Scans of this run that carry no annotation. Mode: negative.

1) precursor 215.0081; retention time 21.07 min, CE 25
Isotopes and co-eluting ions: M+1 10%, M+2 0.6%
high, >30%: m/z 215.008
low, <10%: m/z 214.959 215.047 215.057 215.126

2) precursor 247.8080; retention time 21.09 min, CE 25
high, >30%: m/z 247.808
low, <10%: m/z 89.063 147.184 158.956 161.000 214.073 227.846 227.869

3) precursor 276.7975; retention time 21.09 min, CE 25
high, >30%: m/z 126.903 276.797
mid, 10-30%: m/z 174.954
low, <10%: m/z 133.103 146.959 149.965 206.045 208.234 220.904 232.800

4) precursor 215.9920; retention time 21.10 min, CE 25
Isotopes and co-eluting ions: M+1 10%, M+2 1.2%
high, >30%: m/z 215.992
low, <10%: m/z 144.007

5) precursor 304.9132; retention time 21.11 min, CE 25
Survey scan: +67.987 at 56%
high, >30%: m/z 174.954
mid, 10-30%: m/z 146.959 158.977
low, <10%: m/z 130.982 146.937 248.917

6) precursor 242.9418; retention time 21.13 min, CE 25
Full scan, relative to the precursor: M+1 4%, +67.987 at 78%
high, >30%: m/z 174.954
mid, 10-30%: m/z 146.959

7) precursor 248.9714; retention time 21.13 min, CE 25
high, >30%: m/z 112.984 180.910 248.971

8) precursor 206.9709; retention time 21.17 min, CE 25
high, >30%: m/z 162.981 206.971
mid, 10-30%: m/z 118.991

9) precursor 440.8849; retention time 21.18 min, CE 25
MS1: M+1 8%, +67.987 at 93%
high, >30%: m/z 174.954 304.911
mid, 10-30%: m/z 158.976

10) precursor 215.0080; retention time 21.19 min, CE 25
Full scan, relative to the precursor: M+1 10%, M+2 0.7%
high, >30%: m/z 215.008
low, <10%: m/z 214.959 215.056 215.126

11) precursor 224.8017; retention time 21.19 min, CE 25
high, >30%: m/z 224.802
low, <10%: m/z 126.903

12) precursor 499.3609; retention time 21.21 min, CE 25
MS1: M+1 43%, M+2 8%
high, >30%: m/z 125.095 158.977 187.095 226.963 243.121 255.231 261.132 294.887 499.363
mid, 10-30%: m/z 164.926 174.954 250.895 304.912 362.880

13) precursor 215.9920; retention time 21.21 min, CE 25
high, >30%: m/z 215.992
low, <10%: m/z 144.007

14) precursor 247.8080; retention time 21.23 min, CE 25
high, >30%: m/z 247.808
low, <10%: m/z 173.080 227.045 227.847

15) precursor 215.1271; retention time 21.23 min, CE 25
high, >30%: m/z 215.008
low, <10%: m/z 214.959 214.969 215.047 215.057 215.126

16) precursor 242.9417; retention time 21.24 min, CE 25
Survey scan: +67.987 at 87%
high, >30%: m/z 174.954
mid, 10-30%: m/z 146.959

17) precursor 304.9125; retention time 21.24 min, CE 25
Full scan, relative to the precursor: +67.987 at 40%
high, >30%: m/z 174.954
mid, 10-30%: m/z 146.959 158.977
low, <10%: m/z 126.903 130.982 146.938 304.911

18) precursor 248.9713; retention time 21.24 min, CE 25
high, >30%: m/z 112.984 180.910 248.971
low, <10%: m/z 136.908 198.921

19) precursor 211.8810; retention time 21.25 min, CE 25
high, >30%: m/z 126.903
mid, 10-30%: m/z 211.881

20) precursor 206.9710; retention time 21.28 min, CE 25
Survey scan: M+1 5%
high, >30%: m/z 162.981 206.971
mid, 10-30%: m/z 118.991

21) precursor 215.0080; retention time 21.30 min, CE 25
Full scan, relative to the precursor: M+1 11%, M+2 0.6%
high, >30%: m/z 215.008
low, <10%: m/z 215.047 215.057 215.125

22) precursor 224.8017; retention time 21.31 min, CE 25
high, >30%: m/z 224.801
low, <10%: m/z 126.903

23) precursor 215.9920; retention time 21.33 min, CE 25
high, >30%: m/z 215.992
low, <10%: m/z 144.007

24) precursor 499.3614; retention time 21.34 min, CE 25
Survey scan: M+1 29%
high, >30%: m/z 125.095 187.097 243.122 255.231 261.133 294.888 499.361
mid, 10-30%: m/z 158.976 164.926 174.954 226.966 250.896 304.914 362.878
low, <10%: m/z 148.840 165.214 184.942

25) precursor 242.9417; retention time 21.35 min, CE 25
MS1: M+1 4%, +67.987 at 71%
high, >30%: m/z 174.954
mid, 10-30%: m/z 146.959

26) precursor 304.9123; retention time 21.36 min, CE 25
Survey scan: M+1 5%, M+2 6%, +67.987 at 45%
high, >30%: m/z 174.954
mid, 10-30%: m/z 146.959
low, <10%: m/z 158.976

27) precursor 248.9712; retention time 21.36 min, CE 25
high, >30%: m/z 112.984 180.910 248.971
low, <10%: m/z 198.921 227.046

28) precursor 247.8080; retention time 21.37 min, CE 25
high, >30%: m/z 247.808
low, <10%: m/z 98.265

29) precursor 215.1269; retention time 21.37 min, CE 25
high, >30%: m/z 215.008
low, <10%: m/z 214.959 215.047 215.057 215.126

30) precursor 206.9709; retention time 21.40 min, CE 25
high, >30%: m/z 162.981 206.971
mid, 10-30%: m/z 118.991
low, <10%: m/z 121.028

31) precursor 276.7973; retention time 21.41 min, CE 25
high, >30%: m/z 126.903 276.797
mid, 10-30%: m/z 174.954
low, <10%: m/z 146.959 220.978 264.890

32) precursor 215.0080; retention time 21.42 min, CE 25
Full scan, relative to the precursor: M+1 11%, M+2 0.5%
high, >30%: m/z 215.008
low, <10%: m/z 214.958 215.047 215.056 215.126

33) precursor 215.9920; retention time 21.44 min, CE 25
high, >30%: m/z 215.992
low, <10%: m/z 125.872 144.007 157.862

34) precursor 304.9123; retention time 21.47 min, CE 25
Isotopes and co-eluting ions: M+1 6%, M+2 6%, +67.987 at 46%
high, >30%: m/z 174.954
mid, 10-30%: m/z 146.959
low, <10%: m/z 158.977 304.913

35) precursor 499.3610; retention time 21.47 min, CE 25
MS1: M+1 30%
high, >30%: m/z 125.095 187.096 243.122 255.231 261.132 294.887 499.360
mid, 10-30%: m/z 110.928 158.977 174.954 226.965 278.913 304.912 362.877
low, <10%: m/z 118.969 164.925 237.165 278.252

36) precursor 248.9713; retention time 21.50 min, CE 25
high, >30%: m/z 112.984 180.910 248.971
low, <10%: m/z 198.921

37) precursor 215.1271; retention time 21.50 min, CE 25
high, >30%: m/z 215.008
low, <10%: m/z 214.959 215.047 215.057 215.126

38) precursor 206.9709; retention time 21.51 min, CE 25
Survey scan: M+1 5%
high, >30%: m/z 162.981 206.971
mid, 10-30%: m/z 118.991

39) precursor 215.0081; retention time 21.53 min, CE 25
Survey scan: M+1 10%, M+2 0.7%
high, >30%: m/z 215.008
low, <10%: m/z 214.959 215.047 215.056 215.126

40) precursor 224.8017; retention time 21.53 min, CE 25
high, >30%: m/z 224.802
low, <10%: m/z 126.903

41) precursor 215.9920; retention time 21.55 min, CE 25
high, >30%: m/z 215.992
low, <10%: m/z 144.007

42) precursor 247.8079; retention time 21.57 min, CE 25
high, >30%: m/z 247.808
low, <10%: m/z 101.923 110.924 162.018 206.009

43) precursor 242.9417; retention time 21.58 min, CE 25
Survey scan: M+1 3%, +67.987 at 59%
high, >30%: m/z 174.954
mid, 10-30%: m/z 146.959

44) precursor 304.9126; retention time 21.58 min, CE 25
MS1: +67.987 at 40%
high, >30%: m/z 174.954
mid, 10-30%: m/z 146.959
low, <10%: m/z 158.977 304.912

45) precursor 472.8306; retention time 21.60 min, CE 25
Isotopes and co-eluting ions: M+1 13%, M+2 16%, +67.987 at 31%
high, >30%: m/z 84.023 97.064 168.032 174.954 190.927 227.745 268.884 376.415 395.235 448.861

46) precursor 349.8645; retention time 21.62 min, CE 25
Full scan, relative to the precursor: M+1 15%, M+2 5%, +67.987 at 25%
high, >30%: m/z 85.955 110.933 229.143 265.146 321.870

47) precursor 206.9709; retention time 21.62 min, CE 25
high, >30%: m/z 162.981 206.971
mid, 10-30%: m/z 118.991

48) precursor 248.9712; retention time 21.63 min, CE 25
high, >30%: m/z 112.984 180.910 248.971
low, <10%: m/z 152.916 198.920

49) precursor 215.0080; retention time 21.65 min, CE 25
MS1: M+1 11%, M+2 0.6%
high, >30%: m/z 215.008
low, <10%: m/z 214.958 215.047 215.057 215.126

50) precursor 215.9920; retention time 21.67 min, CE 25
high, >30%: m/z 215.992
low, <10%: m/z 144.007

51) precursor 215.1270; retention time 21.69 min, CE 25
high, >30%: m/z 215.008
low, <10%: m/z 214.959 215.047 215.057 215.126

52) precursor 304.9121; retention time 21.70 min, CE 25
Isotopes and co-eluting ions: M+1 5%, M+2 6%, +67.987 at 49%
high, >30%: m/z 174.954
mid, 10-30%: m/z 146.959
low, <10%: m/z 304.912

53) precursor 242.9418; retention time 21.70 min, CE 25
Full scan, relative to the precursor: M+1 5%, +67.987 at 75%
high, >30%: m/z 174.954
mid, 10-30%: m/z 146.959

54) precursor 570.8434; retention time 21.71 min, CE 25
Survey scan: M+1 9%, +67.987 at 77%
high, >30%: m/z 304.912 434.870
mid, 10-30%: m/z 174.954 226.768
low, <10%: m/z 132.112 250.266 278.914 280.962 310.871 460.486

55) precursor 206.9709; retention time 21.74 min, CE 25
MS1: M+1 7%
high, >30%: m/z 162.981 206.971
mid, 10-30%: m/z 118.991

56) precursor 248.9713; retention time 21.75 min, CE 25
high, >30%: m/z 112.984 180.910 248.971
low, <10%: m/z 198.921

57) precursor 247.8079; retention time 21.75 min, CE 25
high, >30%: m/z 247.808
low, <10%: m/z 79.168 231.416 235.073

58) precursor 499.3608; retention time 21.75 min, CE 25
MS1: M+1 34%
high, >30%: m/z 125.095 174.954 187.096 243.122 255.231 261.132 294.886 499.360
mid, 10-30%: m/z 99.048 126.902 158.977 164.925 216.195 226.964 278.912 304.912 362.878
low, <10%: m/z 111.951 194.189 205.951 250.897

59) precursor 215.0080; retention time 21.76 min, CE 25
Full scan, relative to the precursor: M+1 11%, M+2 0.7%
high, >30%: m/z 215.008
low, <10%: m/z 214.969 215.047 215.057 215.126

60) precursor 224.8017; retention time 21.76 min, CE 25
high, >30%: m/z 224.802
low, <10%: m/z 126.903

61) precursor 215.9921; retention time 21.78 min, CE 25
high, >30%: m/z 215.992
low, <10%: m/z 144.007

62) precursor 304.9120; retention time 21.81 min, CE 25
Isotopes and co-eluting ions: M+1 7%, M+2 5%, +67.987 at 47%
high, >30%: m/z 174.954
mid, 10-30%: m/z 146.959

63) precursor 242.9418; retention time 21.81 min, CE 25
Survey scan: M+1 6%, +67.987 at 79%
high, >30%: m/z 146.959 174.954

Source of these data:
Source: Mus musculus
Instrument: Thermo Q Exactive Plus Orbitrap
Genotype: LBP overexpression knock-in (LBP KI/KI)
Material: liver
Treatment: high-fat diet
Time: 16 weeks
Method: negative mode, reversed phase C18
Sample: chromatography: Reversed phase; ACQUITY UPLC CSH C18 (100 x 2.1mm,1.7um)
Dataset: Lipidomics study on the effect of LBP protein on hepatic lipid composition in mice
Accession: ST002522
